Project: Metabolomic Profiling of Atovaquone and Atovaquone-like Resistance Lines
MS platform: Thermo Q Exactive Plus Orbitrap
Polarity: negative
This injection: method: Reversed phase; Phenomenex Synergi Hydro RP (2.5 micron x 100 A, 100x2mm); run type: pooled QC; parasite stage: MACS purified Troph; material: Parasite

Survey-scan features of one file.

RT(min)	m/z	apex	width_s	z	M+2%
1.57	255.132	1.4e6	5	1	-
1.58	198.075	2.8e6	7	1	1
1.58	117.075	1.3e6	5	1	-
1.67	128.072	1.1e7	6	1	-
1.67	210.075	1.8e6	7	1	1
1.74	225.098	2.8e6	7	1	2
1.75	165.077	2.4e6	6	1	1
1.78	168.066	1.3e6	12	1	-
1.80	223.020	8.9e5	52	1	-
1.80	156.991	8.3e5	52	1	8
1.81	141.017	1.2e7	57	1	1
1.92	148.044	8.5e6	6	1	5
1.92	230.047	1.4e6	8	1	4
2.03	253.086	7.2e5	5	1	4
2.20	387.117	2.2e6	22	1	2
2.29	217.003	2.0e6	38	1	1
2.39	212.090	3.2e6	20	1	1
2.40	130.087	5.1e7	8	1	-
2.40	283.164	2.7e6	7	1	1
2.55	150.042	8.5e5	5	1	-
2.56	203.067	1.1e6	8	1	2
2.59	283.164	2.8e6	5	1	1
2.60	130.087	7.7e7	7	1	-
2.60	226.075	1.1e6	8	1	3
2.60	261.182	7.5e5	5	1	-
2.63	333.143	1.4e6	7	1	-
2.63	311.161	9.6e5	5	1	-
2.65	383.122	1.3e6	5	1	2
2.65	361.140	1.0e6	5	1	5
2.66	180.066	2.3e7	8	1	1
2.66	201.124	9.9e5	6	1	-
2.70	262.069	7.9e5	8	1	-
2.77	189.051	4.7e6	9	-	-
2.80	253.086	8.0e5	7	1	4
2.84	135.031	1.4e7	7	1	-
2.84	217.034	1.1e6	8	-	-
2.87	203.067	1.3e6	8	-	-
2.88	219.062	1.1e6	9	1	2
3.00	239.032	2.1e6	8	1	1
3.06	217.003	2.5e6	29	-	-
3.07	155.002	7.6e5	33	1	-
3.14	254.116	1.3e6	6	1	1
3.15	158.939	2.1e6	36	1	1
3.15	249.978	1.1e6	47	-	-
3.16	373.209	9.2e5	7	1	-
3.17	228.049	1.1e6	6	1	-
3.21	243.098	4.8e6	8	1	1
3.24	346.010	7.3e5	20	1	3
3.28	146.063	8.3e5	6	1	-
3.29	87.045	7.4e6	227	-	-
3.29	315.081	5.8e6	20	-	-
3.29	245.971	3.6e6	16	-	-
3.29	183.970	1.4e6	16	-	-
3.29	201.981	1.2e6	15	-	-
3.33	128.035	9.9e6	12	1	-
3.33	146.046	3.5e8	12	1	1
3.33	293.099	6.5e6	12	1	2
3.33	102.056	3.4e6	11	-	-
3.35	147.043	7.7e5	14	1	-
3.37	146.063	1.1e6	6	1	-
3.38	229.083	3.6e7	10	1	1
3.39	146.064	8.4e5	3	-	-
3.41	398.118	1.2e6	13	1	-
3.47	160.935	8.2e5	15	-	-
3.52	213.053	7.0e5	7	1	31
3.54	228.049	1.1e6	15	1	1
3.64	382.173	3.5e6	7	1	1
3.74	187.109	9.9e5	7	1	-
3.84	141.017	8.6e6	40	1	1
3.84	217.003	2.8e6	36	1	-
4.24	133.033	2.4e6	14	-	-
4.24	292.060	8.3e5	14	-	-
4.25	88.040	1.7e6	14	-	-
4.27	132.030	6.1e7	15	-	-
4.28	115.004	1.7e6	15	-	-
4.29	287.049	3.4e6	14	1	-
4.29	231.955	1.1e6	15	1	-
4.30	137.040	6.9e6	15	-	-
4.42	214.033	1.2e6	25	1	1
4.48	171.041	3.9e6	12	1	1
4.48	189.051	2.9e6	12	1	1
4.52	211.033	7.5e5	11	1	-
4.69	246.073	1.0e6	15	1	2
4.96	203.067	8.7e5	14	1	-
5.25	233.078	2.2e6	12	1	1
5.40	547.121	1.2e6	17	1	-
5.53	290.099	7.6e5	14	1	1
5.77	249.978	1.4e6	144	-	-
5.78	211.010	6.7e5	231	1	-
5.82	258.038	1.5e6	10	1	2
5.85	241.012	3.6e6	9	1	2
5.94	246.074	1.5e6	11	1	1
5.95	164.071	2.7e7	9	1	-
5.98	446.056	8.3e5	19	1	-
6.01	445.053	6.7e6	19	-	-
6.02	195.051	6.5e6	14	1	1
6.13	135.030	9.7e5	9	1	-
6.22	247.093	1.1e6	9	1	2
6.26	267.073	2.7e6	8	1	-
6.32	151.061	2.2e6	66	-	-
6.33	121.029	1.4e6	208	1	-
6.40	231.098	1.0e6	11	1	-
6.42	158.939	2.5e6	147	1	3
6.42	155.002	9.1e5	44	-	-
6.58	141.017	9.4e6	142	1	1
6.58	217.003	3.5e6	138	1	1
6.58	232.975	8.6e5	37	-	-
6.59	234.976	8.1e5	138	1	-
6.74	178.972	2.3e6	12	-	-
6.76	174.947	8.8e5	23	-	-
6.77	216.928	1.7e6	12	-	-
6.77	314.905	1.2e6	17	-	-
6.81	412.882	1.4e6	43	-	-
6.82	216.853	7.9e5	5	-	-
6.84	481.091	8.9e5	5	1	4
6.85	160.935	1.9e6	49	-	-
6.89	197.894	8.1e5	36	-	-
6.95	96.979	7.3e5	6	-	-
6.97	96.979	8.3e5	3	-	-
6.97	96.959	6.8e5	2	-	-
6.99	96.979	8.2e5	3	-	-
7.03	96.960	1.0e6	4	-	-
7.04	96.980	8.5e5	3	-	-
7.04	116.928	1.3e7	45	-	-
7.04	196.894	7.0e6	35	-	-
7.04	488.877	6.0e6	25	-	-
7.04	247.093	4.1e6	29	1	-
7.04	345.070	2.3e6	16	1	-
7.04	96.961	1.0e6	2	-	-
7.05	194.946	1.9e8	24	1	2
7.05	292.923	7.8e7	25	-	-
7.05	176.936	4.7e7	24	-	-
7.05	117.929	1.4e6	301	1	-
7.05	158.925	7.4e5	23	-	-
7.05	178.940	6.8e5	22	-	-
7.06	96.960	1.0e6	3	-	-
7.08	156.990	1.1e6	25	-	-
7.09	96.979	8.7e5	6	-	-
7.12	390.900	1.9e7	25	-	-
7.12	96.979	7.1e5	9	-	-
7.13	586.854	2.8e6	25	-	-
7.13	96.963	6.9e5	5	-	-
7.14	684.831	8.4e5	24	-	-
7.15	294.927	1.9e6	25	-	-
7.16	96.969	3.3e8	21	-	-
7.16	87.045	7.3e6	91	1	1
7.16	98.974	2.5e6	22	-	-
7.16	140.976	1.9e6	38	-	-
7.17	429.058	8.5e5	6	1	-
7.19	96.979	7.9e5	7	-	-
7.21	245.043	2.0e6	11	1	-
7.21	115.921	1.9e6	59	-	-
7.24	96.979	8.0e5	3	-	-
7.25	130.944	2.5e6	50	-	-
7.27	100.933	1.6e6	46	-	-
7.32	259.022	2.5e7	8	1	2
7.32	356.999	1.3e7	8	1	3
7.32	454.976	5.4e6	8	1	3
7.32	519.051	1.2e6	6	1	4
7.32	552.952	1.2e6	8	-	-
7.37	423.092	1.5e6	8	1	2
7.39	325.115	1.6e6	8	1	-
7.40	216.928	1.6e6	14	-	-
7.41	174.947	7.3e5	26	-	-
7.42	178.972	2.2e6	12	1	-
7.44	217.003	1.6e6	12	1	2
7.45	158.939	7.5e5	12	-	-
7.45	289.213	7.2e5	8	1	-
7.48	310.202	8.4e5	4	1	-
7.49	140.986	8.7e5	16	-	-
7.49	345.276	7.1e5	4	1	-
7.50	304.115	1.7e6	6	1	-
7.50	387.010	1.0e6	5	1	2
7.51	141.017	6.9e6	11	1	1
7.51	289.033	3.3e6	5	1	2
7.51	103.040	1.2e6	4	1	-
7.51	321.231	1.1e6	3	1	32
7.53	154.928	1.3e6	10	-	-
7.53	153.868	8.7e5	4	-	-
7.54	326.989	9.4e5	5	1	3
7.54	214.113	7.9e5	8	1	66
7.55	134.895	1.4e7	6	-	-
7.55	136.892	5.0e6	5	-	-
7.55	229.012	3.4e6	6	1	2
7.55	197.808	3.2e6	4	1	47
7.55	195.811	2.7e6	4	1	-
7.55	135.895	1.6e6	7	1	37
7.55	132.900	7.6e5	6	-	-
7.56	132.946	5.3e6	11	-	-
7.56	134.943	1.8e6	11	-	-
7.57	236.799	2.0e6	7	-	-
7.57	230.801	1.9e6	7	-	-
7.57	234.802	1.9e6	7	-	-
7.57	231.803	1.3e6	7	-	-
7.57	228.804	1.3e6	7	-	-
7.57	233.800	1.2e6	7	-	-
7.57	234.799	1.2e6	7	-	-
7.57	232.801	1.1e6	7	-	-
7.57	236.804	8.3e5	7	-	-
7.57	235.800	7.8e5	7	-	-
7.57	238.801	7.5e5	7	-	-
7.57	232.799	7.3e5	7	-	-
7.57	233.803	6.9e5	7	-	-
7.65	268.983	1.3e6	8	1	2
7.67	172.010	8.0e5	8	-	-
7.68	171.006	2.5e7	8	1	1
7.68	256.160	1.1e7	14	1	66
7.68	260.154	1.3e6	14	1	-
7.68	343.020	1.0e6	6	1	3
7.68	206.983	7.9e5	8	1	35
7.69	146.046	1.2e7	5	1	1
7.78	125.001	2.4e6	9	-	-
7.78	126.998	8.7e5	8	1	-
7.79	89.024	6.0e7	10	1	1
7.79	200.098	7.2e6	23	1	67
7.79	144.870	8.1e5	14	-	-
7.79	204.092	8.0e5	23	-	-
7.79	94.925	7.1e5	27	-	-
7.80	146.867	7.6e5	14	-	-
7.81	233.078	2.6e6	6	1	1
7.83	157.025	2.6e7	5	1	1
7.83	113.036	3.9e6	5	1	-
7.84	229.012	3.1e6	17	1	2
7.84	203.067	1.4e6	6	1	-
7.89	249.881	7.0e5	7	-	-
7.90	199.038	1.4e7	6	1	1
7.90	252.880	1.1e6	7	1	33
7.90	92.928	9.9e5	27	-	-
7.90	297.014	7.1e5	5	1	-
7.91	137.022	6.9e5	8	1	-
7.94	126.020	1.4e6	6	1	10
7.94	155.002	1.2e6	26	-	-
7.95	144.030	4.0e6	6	1	-
7.97	128.035	5.3e7	6	1	1
7.97	164.012	2.8e6	6	1	32
7.98	185.994	6.7e5	6	1	33
8.05	110.985	2.8e6	7	1	1
8.05	211.001	1.2e6	7	1	-
8.05	321.231	7.5e5	21	-	-
8.06	334.033	2.5e6	7	1	2
8.06	184.001	2.5e6	10	1	-
8.11	203.082	4.1e6	6	1	-
8.16	249.055	1.4e6	7	1	6
8.16	259.022	1.2e6	19	1	-
8.21	185.043	1.1e6	10	-	-
8.22	178.973	1.2e6	24	1	-
8.22	116.972	1.1e6	29	1	-
8.22	171.027	1.0e6	31	1	-
8.32	247.093	4.5e6	7	1	1
8.32	223.020	1.2e6	19	-	-
8.39	328.058	3.7e6	12	1	-
8.42	217.083	1.4e6	8	1	-
8.42	307.075	7.1e5	8	-	-
8.43	306.076	8.4e7	8	1	4
8.43	613.160	5.8e6	6	1	7
8.43	404.053	1.4e6	10	-	-
8.43	635.142	7.1e5	9	1	9
8.58	160.061	1.0e6	7	1	-
8.63	194.095	1.7e6	18	-	-
8.63	116.972	7.5e5	16	-	-
8.67	127.001	2.1e6	19	-	-
8.67	185.043	1.7e6	18	-	-
8.67	178.973	1.1e6	18	-	-
8.67	171.027	9.3e5	18	-	-
8.80	188.018	9.4e5	13	-	-
8.81	143.991	3.1e6	10	1	1
8.81	219.977	7.3e5	9	1	-
8.82	146.966	7.4e6	7	1	1
8.82	124.984	3.0e6	6	-	-
8.82	161.913	2.2e6	9	-	-
8.90	308.125	1.1e6	9	1	-
8.94	130.051	3.3e6	7	1	-
8.94	168.991	1.8e6	18	1	1
8.98	155.010	1.5e6	7	1	-
9.02	171.027	7.0e5	30	-	-
9.05	185.043	1.9e6	30	-	-
9.05	142.020	1.1e6	55	1	-
9.06	299.006	9.0e5	31	-	-
9.11	194.095	1.3e6	29	-	-
9.14	223.020	1.6e6	30	-	-
9.14	151.061	1.5e6	102	1	-
9.14	155.002	8.5e5	55	-	-
9.15	115.921	2.2e6	33	-	-
9.15	160.935	7.8e5	27	-	-
9.16	141.017	2.4e7	55	-	-
9.16	117.929	7.3e5	31	-	-
9.16	115.040	6.9e5	11	1	-
9.18	100.934	1.5e6	31	-	-
9.19	103.040	6.0e6	39	-	-
9.19	218.140	4.0e6	43	1	1
9.19	130.944	2.8e6	33	-	-
9.20	116.929	6.2e6	32	-	-
9.20	158.118	1.4e6	31	1	-
9.28	87.009	7.6e6	12	1	1
9.29	169.012	2.5e6	12	1	1
9.30	249.055	1.9e6	8	1	6
9.44	662.102	1.8e7	11	1	4
9.45	662.603	2.1e6	8	1	-
9.48	540.053	1.3e6	11	-	-
10.15	323.029	3.3e6	8	1	2
10.28	214.181	1.2e7	33	1	1
10.28	296.185	1.4e6	32	1	-
10.28	223.020	1.3e6	49	-	-
10.28	185.043	1.2e6	55	1	-
10.37	347.040	7.5e6	5	1	1
10.37	362.051	2.5e6	5	1	1
10.41	483.185	4.3e6	5	1	3
10.41	339.040	1.6e6	5	1	5
10.41	117.056	7.6e5	6	1	-
10.42	317.058	1.6e7	5	1	4
10.42	261.038	6.3e6	5	1	2
10.42	259.023	2.3e6	5	1	-
10.42	158.025	1.9e6	5	-	-
10.42	248.033	1.5e6	5	1	-
10.48	217.003	1.3e7	15	1	1
10.48	234.976	3.9e6	15	-	-
10.48	299.006	1.8e6	20	1	2
10.48	202.988	1.6e6	15	1	1
10.48	236.971	1.6e6	14	1	13
10.49	245.114	7.1e5	8	1	-
10.57	160.936	1.2e6	68	-	-
10.82	117.019	2.6e7	7	1	1
10.83	257.028	7.0e5	5	1	-
10.84	199.023	1.3e6	7	1	-
10.97	372.142	1.2e6	7	1	2
11.06	296.185	1.1e6	33	1	-
11.13	346.056	4.6e6	7	1	1
11.14	129.056	9.9e5	8	1	-
11.15	122.025	7.7e5	7	1	-
11.19	214.181	1.3e7	34	1	-
11.25	159.066	8.0e5	7	1	-
11.54	233.103	8.4e5	45	-	-
11.61	488.237	1.6e6	7	1	3
11.66	121.030	2.1e6	15	1	-
11.70	261.073	9.4e5	7	1	-
11.72	169.048	4.5e6	32	-	-
11.72	245.034	1.4e6	35	-	-
11.72	197.080	8.9e5	30	1	-
11.72	346.126	7.5e5	7	1	-
11.75	131.035	7.7e5	8	-	-
11.75	194.095	7.3e5	40	-	-
11.75	158.119	7.1e5	34	-	-
11.79	247.057	6.8e5	7	1	-
11.83	273.004	7.3e5	16	1	-
11.88	132.030	3.5e7	10	1	1
11.88	373.061	3.7e6	10	1	2
11.88	257.039	1.8e6	16	-	-
11.88	275.089	1.1e6	8	1	-
11.88	114.020	7.3e5	10	1	-
11.89	175.036	1.7e8	10	1	1
11.89	351.080	2.4e7	7	1	2
11.89	274.961	6.3e6	9	1	2
11.89	158.009	1.8e6	10	1	-
11.89	133.014	9.3e5	6	-	-
11.89	176.033	8.3e5	11	1	-
11.94	332.147	9.0e5	8	1	-
12.02	246.171	1.1e6	17	1	-
12.06	261.073	8.1e5	10	1	-
12.06	194.095	7.2e5	12	1	35
12.07	169.048	3.6e6	13	1	1
12.07	245.034	9.8e5	12	1	-
12.07	158.119	8.0e5	51	-	-
12.09	218.140	5.0e6	86	1	1
12.14	247.057	2.8e6	7	1	2
12.18	275.022	2.5e6	6	1	2
12.18	289.018	1.2e6	6	1	3
12.19	133.014	8.6e7	8	1	1
12.19	115.004	1.3e7	8	1	1
12.19	215.017	1.8e6	9	1	-
12.25	138.056	2.7e6	6	1	-
12.26	147.030	1.5e6	7	1	-
12.27	145.051	1.3e6	8	1	-
12.31	191.093	6.7e5	13	1	-
12.33	528.268	3.4e6	9	1	4
12.40	217.003	3.9e6	49	-	-
12.40	172.098	1.4e6	23	1	-
12.45	223.020	7.4e5	34	1	-
12.46	141.017	9.9e6	50	-	-
12.46	187.061	1.2e6	9	1	4
12.46	200.166	1.2e6	19	-	-
12.57	233.103	1.0e6	10	1	-
12.59	261.073	1.0e7	7	1	1
12.60	275.089	2.1e6	7	1	1
12.61	188.056	1.7e6	6	1	-
12.62	231.062	1.9e6	6	1	1
12.62	245.078	1.5e6	6	1	2
12.73	145.087	4.1e6	13	-	-
12.73	117.056	9.4e5	17	1	-
12.76	145.014	1.1e7	7	1	1
12.76	166.996	9.8e5	6	1	-
12.80	218.067	1.5e6	6	1	-
12.80	232.046	1.1e6	5	1	-
12.81	112.986	1.2e6	15	1	-
12.86	611.145	4.2e7	8	1	7
12.86	917.221	7.3e5	5	2	-
12.87	633.127	1.5e6	12	1	-
12.89	305.069	9.1e6	9	2	-
12.89	306.067	8.2e5	8	2	-
12.92	259.130	4.4e6	7	1	2
12.94	554.124	1.1e6	7	1	7
